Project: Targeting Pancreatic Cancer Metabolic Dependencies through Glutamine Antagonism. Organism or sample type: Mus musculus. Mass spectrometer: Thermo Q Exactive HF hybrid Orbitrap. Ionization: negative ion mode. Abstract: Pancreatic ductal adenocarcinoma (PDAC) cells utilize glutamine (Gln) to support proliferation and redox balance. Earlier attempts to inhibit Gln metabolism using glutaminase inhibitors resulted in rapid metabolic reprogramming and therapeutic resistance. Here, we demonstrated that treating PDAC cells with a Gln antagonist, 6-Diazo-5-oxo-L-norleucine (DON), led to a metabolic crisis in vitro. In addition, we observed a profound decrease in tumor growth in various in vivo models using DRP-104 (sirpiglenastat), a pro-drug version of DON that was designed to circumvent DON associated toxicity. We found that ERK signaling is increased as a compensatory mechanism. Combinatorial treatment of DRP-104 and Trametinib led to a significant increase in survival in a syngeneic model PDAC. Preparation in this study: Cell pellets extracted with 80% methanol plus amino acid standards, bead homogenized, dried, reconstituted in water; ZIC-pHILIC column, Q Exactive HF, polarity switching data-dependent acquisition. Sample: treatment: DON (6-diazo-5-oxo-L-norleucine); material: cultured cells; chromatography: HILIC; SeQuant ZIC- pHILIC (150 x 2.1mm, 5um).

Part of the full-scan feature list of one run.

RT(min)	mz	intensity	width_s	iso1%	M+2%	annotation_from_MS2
0.13	255.2327	2.2e7	7	16	1
0.13	281.2485	1.7e7	5	17	-
0.13	283.2640	1.1e7	7	12	1
0.13	253.2171	5.5e6	4	6	-
0.13	80.9641	3.9e6	4	-	-
0.13	157.1224	3.7e6	11	2	-
0.13	227.2011	3.0e6	4	6	-
0.13	134.0461	2.7e6	4	-	-
0.13	93.0002	2.5e6	11	-	-
0.13	111.0188	2.2e6	6	-	-
0.13	101.0232	1.9e6	5	-	-
0.13	87.0440	1.7e6	7	-	-
0.13	84.0080	1.5e6	5	-	-
0.13	179.0553	1.4e6	10	3	-
0.13	85.0283	1.4e6	5	-	-
0.13	233.1541	1.3e6	7	8	-
0.13	98.0235	1.2e6	10	-	-
0.13	88.0393	1.1e6	7	-	-
0.13	149.0458	1.1e6	6	-	-
0.13	73.0283	9.1e5	10	-	-
0.13	125.0344	8.4e5	5	-	-
0.13	279.2322	7.4e5	5	12	-
0.13	143.0705	6.4e5	5	-	-
0.13	102.0547	6.2e5	5	-	-
0.13	303.2321	5.9e5	5	17	-
0.13	161.0448	5.1e5	5	-	-
0.13	142.0246	4.9e5	6	-	-
0.13	128.0340	4.6e5	16	-	-
0.13	96.9684	4.5e5	5	-	-
0.13	297.2427	4.4e5	5	14	-
0.13	94.0285	3.8e5	4	-	-
0.13	127.0500	3.6e5	4	-	-
0.13	241.2164	3.5e5	6	10	-
0.13	171.1019	3.4e5	5	-	-
0.13	267.2321	3.3e5	5	-	-
0.13	86.0236	3.0e5	5	-	-
0.13	129.0909	2.9e5	11	-	-
0.13	269.2479	2.9e5	5	13	-
0.13	309.2794	2.8e5	5	21	-
0.13	305.2475	2.7e5	5	19	-
0.13	135.0441	2.7e5	4	-	-
0.13	269.2116	2.5e5	5	14	-
0.13	127.0136	2.3e5	10	-	-
0.15	94.9795	6.0e6	6	-	-
0.15	93.0334	8.9e5	14	-	-
0.15	74.0236	6.7e5	8	-	-
0.15	114.9006	4.7e5	5	-	-
0.15	126.9038	4.2e5	8	-	-
0.15	199.1694	4.1e5	6	8	-
0.15	162.9591	3.6e5	9	-	-
0.15	122.0235	3.3e5	6	-	-
0.15	91.0387	3.0e5	7	-	-
0.15	124.0392	2.3e5	6	-	-
0.17	219.1749	1.6e6	14	10	-
0.20	112.0504	4.3e5	19	-	-
0.20	165.0402	3.8e5	9	-	-
0.24	91.0209	7.0e6	16	3	2
0.24	74.9896	5.3e5	15	-	-
0.24	83.0239	4.9e5	8	-	-
0.24	92.0204	2.3e5	18	-	-
0.26	106.0399	2.8e6	6	2	-
0.26	107.0351	8.3e5	6	-	-
0.26	109.0395	6.1e5	8	-	-
0.26	132.0556	5.3e5	6	-	-
0.75	106.0399	3.0e6	23	3	-
0.75	107.0351	1.3e6	23	1	-
0.75	132.0556	3.6e5	13	3	-
0.89	109.0395	4.1e5	16	2	-
0.89	83.0239	2.7e5	15	-	-
0.89	145.0509	2.2e5	15	-	-
1.36	135.9699	3.3e5	113	-	-
1.59	76.9689	3.5e5	121	-	-
1.62	128.0090	2.6e6	119	-	-
1.62	105.9348	4.9e5	110	-	-
2.06	172.9570	3.3e5	105	-	-
2.11	170.9960	3.3e5	107	-	-
2.11	194.8679	2.3e5	69	-	-
2.17	123.9009	7.1e5	72	-	-
2.17	125.8987	4.0e5	7	-	-
2.23	788.5419	8.6e5	49	-	-
2.23	760.5109	3.9e5	32	46	-
2.23	393.7677	3.0e5	19	44	-
2.23	786.5268	3.0e5	28	45	-
2.26	465.3041	3.6e6	12	28	2
2.26	885.5473	1.5e6	26	44	-
2.26	773.5324	1.5e6	15	41	11
2.26	861.5469	1.0e6	30	42	-	PI 36:2, C45H83O13P [M-H]-
2.26	887.5621	9.0e5	34	-	-
2.26	747.5162	6.2e5	17	-	-
2.26	883.5310	5.6e5	21	52	-
2.26	745.5006	4.7e5	15	39	-
2.26	819.5161	3.6e5	15	43	26
2.26	859.5310	3.5e5	24	48	-
2.29	485.2817	1.4e6	14	23	3
2.32	365.3418	1.4e6	16	19	-
2.32	114.9350	1.2e6	69	-	-
2.32	116.9332	4.1e5	88	-	-
2.36	165.0398	2.2e6	14	2	3
2.36	239.0591	1.3e6	14	3	6
2.36	223.0276	1.0e6	14	-	-
2.36	367.3572	9.8e5	18	19	-
2.36	337.3104	7.1e5	20	18	-
2.36	534.4874	5.6e5	27	32	-
2.36	339.3260	4.7e5	23	26	-
2.36	313.0775	4.1e5	16	11	11
2.36	888.5655	4.0e5	38	-	-
2.36	748.5220	2.6e5	27	35	-
2.36	857.5151	2.3e5	23	45	-
2.36	335.2947	2.2e5	20	22	-
2.39	536.5032	1.0e6	36	35	-
2.39	821.5716	2.5e5	154	26	-
2.43	336.3265	1.8e6	25	15	2
2.43	343.3208	1.4e6	37	-	-
2.43	415.3417	1.2e6	29	22	7
2.43	417.3574	5.5e5	25	27	-
2.43	818.5521	4.4e5	40	-	-
2.43	331.2633	4.2e5	25	-	-
2.43	339.1988	4.1e5	29	-	-
2.43	846.5835	3.6e5	117	-	-
2.43	722.5105	2.4e5	49	55	-
2.46	309.2794	4.5e6	27	16	1
2.46	311.2947	4.6e5	25	22	-
2.46	355.2842	2.3e5	25	24	-
2.49	307.2636	2.1e6	29	16	-
2.49	281.3320	7.3e5	19	-	-
2.49	327.2319	6.6e5	25	-	-
2.49	283.3482	5.0e5	21	21	-
2.52	283.2636	3.4e7	28	20	-
2.52	341.3055	4.2e6	36	15	2
2.52	325.1834	8.8e5	25	20	5
2.52	281.1644	7.9e5	20	-	-
2.52	269.2479	7.8e5	24	-	-
2.52	820.5686	5.2e5	176	-	-
2.52	509.2867	4.1e5	32	24	-
2.52	121.9839	2.8e5	24	-	-
2.52	646.6123	2.7e5	114	-	-
2.52	285.2216	2.7e5	31	22	-
2.56	281.2483	5.5e7	28	20	-
2.56	303.2325	6.5e6	23	15	-
2.56	265.1474	5.9e6	17	9	3
2.56	305.2480	3.6e6	27	13	-
2.56	374.2441	3.3e6	29	15	2
2.56	311.1677	9.2e5	23	17	4
2.56	792.5366	4.5e5	52	47	17
2.56	283.1756	4.2e5	19	22	-
2.56	297.1521	3.9e5	19	19	-
2.56	295.2633	3.4e5	27	-	-
2.56	329.2478	3.4e5	28	29	-
2.56	297.2425	3.1e5	20	16	-
2.56	277.1835	3.0e5	19	18	-
2.56	344.3240	2.8e5	28	-	-
2.56	291.1991	2.6e5	21	14	-
2.59	279.2326	3.0e6	24	13	-
2.59	389.3264	2.4e6	36	19	2
2.59	255.3069	1.3e6	8	17	-
2.59	281.3343	8.8e5	8	19	-
2.59	267.2321	7.1e5	24	22	-
2.59	283.3506	5.4e5	17	20	-
2.59	644.5966	3.3e5	57	-	-
2.59	122.0065	2.4e5	23	-	-
2.59	253.2895	2.4e5	15	-	-
2.61	255.2325	7.8e7	24	18	1
2.61	253.2170	1.5e7	22	15	-
2.61	305.1750	8.1e5	18	17	-
2.61	789.5451	3.7e5	50	31	-
2.65	227.2010	1.1e7	20	12	1
2.65	315.2899	5.8e6	37	14	-
2.65	255.1575	1.2e6	19	16	-
2.65	281.1612	7.1e5	19	18	-
2.65	285.2697	3.3e5	25	-	-
2.65	889.5763	2.5e5	41	-	-
2.65	121.9829	2.4e5	9	-	-
2.65	121.9614	2.3e5	9	-	-
2.68	241.2165	7.7e5	20	-	-
2.68	524.2975	5.9e5	29	-	-
2.68	225.1851	3.8e5	17	12	-
2.68	313.2741	3.8e5	30	-	-
2.68	600.3217	3.7e5	30	22	-
2.68	271.2273	2.6e5	19	-	-
2.68	253.1431	2.5e5	20	-	-
2.68	277.1437	2.3e5	17	-	-
2.71	293.1755	1.1e7	16	14	1
2.71	236.1047	1.3e6	13	12	-
2.71	221.1539	9.1e5	13	11	-
2.71	621.3021	3.2e5	26	-	-
2.74	309.1697	5.0e5	16	12	-
2.78	599.3185	1.3e6	35	-	-	LPI 18:0, C27H53O12P [M-H]-
2.78	204.0878	1.3e6	10	6	5
2.78	199.1695	9.2e5	17	-	-
2.78	522.2819	7.7e5	25	-	-
2.78	293.0206	5.2e5	12	11	37
2.78	571.2868	2.5e5	32	34	-
2.80	597.3028	8.6e5	32	27	-
2.83	171.1381	6.4e5	13	8	-
2.83	582.3392	4.0e5	33	30	-
2.83	478.2923	3.4e5	34	28	-
2.85	236.0777	3.2e5	10	-	-
2.85	188.1106	2.8e5	12	-	-
2.85	462.2975	2.8e5	32	25	-
2.85	409.2348	2.2e5	34	-	-
2.88	157.1223	3.7e6	11	5	-
2.88	556.3238	4.9e5	34	25	5
2.88	311.1856	2.6e5	13	15	-
2.88	480.3082	2.3e5	43	27	-
2.90	464.3132	2.4e5	41	-	-
2.93	165.0399	9.2e5	9	-	-
2.93	436.2823	6.3e5	33	19	-
2.98	116.9273	3.1e5	15	-	-
2.98	106.0398	2.3e5	6	-	-
3.00	143.1065	5.6e5	10	5	-
3.07	182.0086	4.7e5	12	-	-
3.07	242.1756	3.1e5	11	11	-
3.28	237.1237	3.6e5	53	-	-
3.30	129.0545	1.4e6	7	3	-
3.30	115.0751	3.6e5	5	-	-
3.32	248.9729	1.3e6	10	-	-
3.32	112.9625	2.4e5	4	-	-
3.42	112.9843	1.6e7	16	2	-
3.42	68.9945	3.8e6	16	1	-
3.49	112.9628	2.8e5	13	-	-
3.60	125.8986	4.3e5	27	-	-
3.74	74.9896	3.4e5	90	-	-
3.77	165.9392	1.2e6	9	7	9
3.77	166.0161	1.2e6	6	6	10
3.77	116.9272	6.2e5	10	-	-
3.80	134.0056	3.1e5	13	5	-
3.82	165.9780	5.9e7	14	8	10
3.91	806.5893	2.4e5	281	49	14
4.12	353.0484	5.5e5	23	12	1
4.33	116.9332	2.9e5	72	-	-
4.36	114.9351	7.0e5	126	-	-
4.44	116.9273	4.2e5	16	-	-
4.46	121.0395	2.8e6	19	5	-
4.68	125.8986	4.8e5	158	-	-
5.35	133.9906	7.4e5	18	1	-
5.62	111.0188	2.1e6	17	3	-
5.69	135.9698	2.3e5	203	-	-
5.71	192.0328	3.3e5	22	3	2
6.03	132.8667	2.3e5	129	-	-
6.08	87.0076	3.5e5	21	2	-
6.19	134.0461	9.2e5	37	2	-
6.23	218.1028	2.7e6	26	7	-
6.32	110.9745	1.6e6	16	0	2
6.41	298.0927	5.0e5	19	8	-
6.44	119.9935	2.5e6	17	1	7
6.57	190.0712	6.2e5	18	-	-
6.65	110.9974	2.4e5	6	5	-
6.70	111.0187	1.1e7	21	4	-
6.70	82.9529	6.5e6	15	-	-
6.70	84.9500	2.4e6	15	-	-
6.70	487.1300	3.3e5	15	15	-
6.73	243.0617	7.1e6	21	9	1
6.73	327.0232	2.4e6	14	6	27
6.76	111.0400	2.7e5	12	3	-
6.78	110.9977	2.5e5	8	-	-
6.80	110.9980	2.3e5	15	-	-
6.83	418.1671	2.8e5	13	9	-
6.86	164.0707	6.0e6	17	7	-
6.86	174.0979	3.8e6	19	-	-
6.86	408.1402	5.1e5	14	14	-
6.86	279.0383	4.8e5	25	7	23
6.88	306.0571	3.4e5	19	6	-
6.88	372.0785	2.4e5	32	12	-
6.91	116.9272	2.8e5	7	-	-
6.91	139.0058	2.6e5	24	-	-
6.97	92.0241	2.5e5	16	-	-
6.99	135.0300	8.0e6	18	4	-
7.03	160.0605	3.2e5	17	3	-
7.03	157.0122	2.2e5	14	-	-
7.12	89.0380	4.5e5	7	-	-
7.14	91.0387	1.1e6	17	2	-
7.14	89.0079	6.8e5	8	3	-
7.14	71.0126	2.9e5	16	-	-
7.23	89.0232	2.7e7	21	4	1
7.27	89.0078	6.4e5	12	-	-
7.27	146.0447	2.2e5	18	-	-
7.32	89.0384	6.6e5	11	-	-
7.32	89.0084	4.9e5	9	4	-
7.38	166.0533	3.9e6	467	-	-
7.40	130.0861	1.0e7	19	6	-
7.42	128.0089	3.1e6	69	1	-
7.44	170.9959	3.0e5	45	-	-
7.44	130.1130	2.2e5	6	6	-
7.46	172.9569	2.5e5	19	-	-
7.48	125.8986	2.2e5	21	-	-
7.50	357.0884	6.1e5	15	8	3
7.71	128.0341	2.7e7	22	6	-
7.71	267.0731	2.5e7	18	11	-
7.71	135.0300	4.9e6	20	2	-
7.71	134.0478	3.5e5	10	-	-
7.74	330.0685	1.1e6	16	8	2
7.76	128.0605	5.6e5	12	6	33
7.76	267.1531	3.9e5	12	10	-
7.83	134.0478	3.2e5	8	-	-
7.85	137.1033	4.2e6	20	-	-
7.85	131.0894	5.3e5	17	3	-
7.85	296.0727	4.0e5	16	8	-
7.87	146.9648	1.4e6	19	-	-
8.05	114.9350	3.0e5	104	-	-
8.15	154.0565	2.1e6	16	-	-
8.15	148.0426	1.5e6	16	3	2
8.15	203.0818	1.2e6	19	6	-
8.17	126.0185	9.1e5	17	-	-
8.17	144.0291	8.1e5	17	1	-
8.17	203.0667	2.3e5	18	6	-
8.26	146.0448	3.8e6	20	3	-
8.30	259.1294	3.7e5	28	6	-
8.30	116.0340	2.4e5	17	-	-
8.38	126.9038	3.1e5	17	-	-
8.54	155.0452	4.3e5	17	-	-
8.58	154.9463	4.5e5	29	-	-
8.63	151.0251	4.8e6	16	3	1
8.63	171.0653	1.3e6	21	4	-
8.63	243.0617	3.9e5	13	6	2
8.63	127.0753	3.4e5	19	-	-
8.73	150.0411	8.8e5	14	1	-
8.89	125.0344	9.6e5	18	2	-
8.89	269.0542	6.8e5	19	5	22
8.92	143.0451	6.5e6	18	4	-
8.92	128.0090	5.7e6	65	2	-
8.92	233.0774	4.2e6	19	6	-
8.92	362.0951	2.0e6	20	7	1
8.92	296.0731	1.1e6	22	4	1
8.92	115.0501	7.1e5	16	2	-
9.03	116.0704	6.8e6	18	4	-
9.03	122.0843	2.7e6	17	-	-
9.17	282.0841	3.6e6	19	7	-
9.26	114.0548	1.2e7	15	6	-
9.26	139.0059	3.1e5	106	-	-
9.28	120.0686	1.9e6	15	-	-
9.54	354.0314	7.4e5	13	8	3
9.54	364.0583	3.5e5	14	8	-
9.54	383.1214	3.0e5	13	16	-
9.54	391.1536	2.8e5	15	14	-
9.56	180.0657	7.5e6	18	9	-
9.56	190.0930	4.6e6	17	-	-
9.56	393.1490	3.8e5	13	8	-
9.60	202.0478	3.2e5	20	5	-
9.68	205.0822	2.9e5	20	5	-
9.73	170.9959	6.1e5	126	-	-
9.83	245.1138	5.9e5	16	-	-
9.87	154.9463	8.2e5	46	-	-
9.89	107.9328	2.3e5	141	-	-
9.98	135.0287	4.3e6	17	2	-
9.98	114.9350	2.8e5	85	-	-
10.08	245.0428	5.4e6	12	5	1
10.11	76.9688	9.7e5	217	-	-
10.11	105.9347	5.7e5	145	-	-
10.16	164.0377	1.5e6	13	2	2
10.22	172.9570	1.7e6	79	-	-
10.22	211.0006	1.1e6	12	2	-
10.22	165.0185	2.4e5	70	4	55
10.24	94.9794	4.1e6	229	0	-
10.33	123.9008	1.5e6	15	-	-
10.33	125.8986	9.9e5	11	-	-
10.35	181.0709	6.6e6	18	5	1
10.35	203.0528	2.2e5	10	5	-
10.40	371.1361	1.3e6	10	7	2
10.43	305.0442	3.6e5	35	7	-
10.47	165.0395	7.4e5	8	-	-
10.47	136.8616	7.1e5	26	-	-
10.47	360.0858	2.3e5	8	13	-
10.49	217.0478	1.6e7	11	6	35
10.49	134.8641	2.9e6	29	-	-
10.49	290.0872	2.9e5	9	10	-
10.52	285.0452	2.5e6	9	2	1
10.52	245.0429	2.3e6	14	4	28
10.52	284.0483	4.2e5	9	-	-
10.54	208.9339	4.6e6	26	-	-
10.54	210.9309	1.9e6	25	-	-
10.54	209.9334	3.1e5	12	-	-
10.54	161.0558	3.0e5	9	-	-
10.59	286.9115	1.5e6	20	-	-
10.59	78.9578	5.9e5	13	-	-
10.59	288.9083	4.7e5	20	-	-
10.62	308.0984	3.9e6	14	7	1
10.62	92.9268	2.1e6	20	-	-
10.62	94.9239	1.5e6	20	-	-
10.62	312.9079	1.2e6	11	13	30
10.62	258.9206	1.0e6	11	-	-
10.62	330.9181	6.6e5	13	13	30
10.62	336.8972	3.1e5	11	19	11
10.62	78.9177	3.1e5	38	-	-
10.62	276.9308	2.9e5	11	-	-
10.64	80.9156	4.0e5	38	-	-
10.64	87.0075	2.4e5	38	-	-
10.66	275.0535	1.0e6	26	-	-
10.66	198.9535	6.9e5	13	-	-
10.66	191.0666	2.9e5	19	5	-
10.68	232.9241	2.0e6	20	-	-
10.68	246.0567	1.9e6	22	4	29
10.71	196.0640	5.8e5	20	-	-
10.73	172.9570	5.0e5	25	-	-
10.73	160.8409	4.2e5	5	-	-
10.73	162.8383	3.0e5	9	-	-
10.75	319.0054	3.5e5	15	9	35
10.75	165.9781	2.5e5	43	-	-
10.77	78.9578	4.8e5	9	-	-
10.77	283.0289	2.4e5	21	-	-
10.83	242.0120	2.7e5	14	-	-
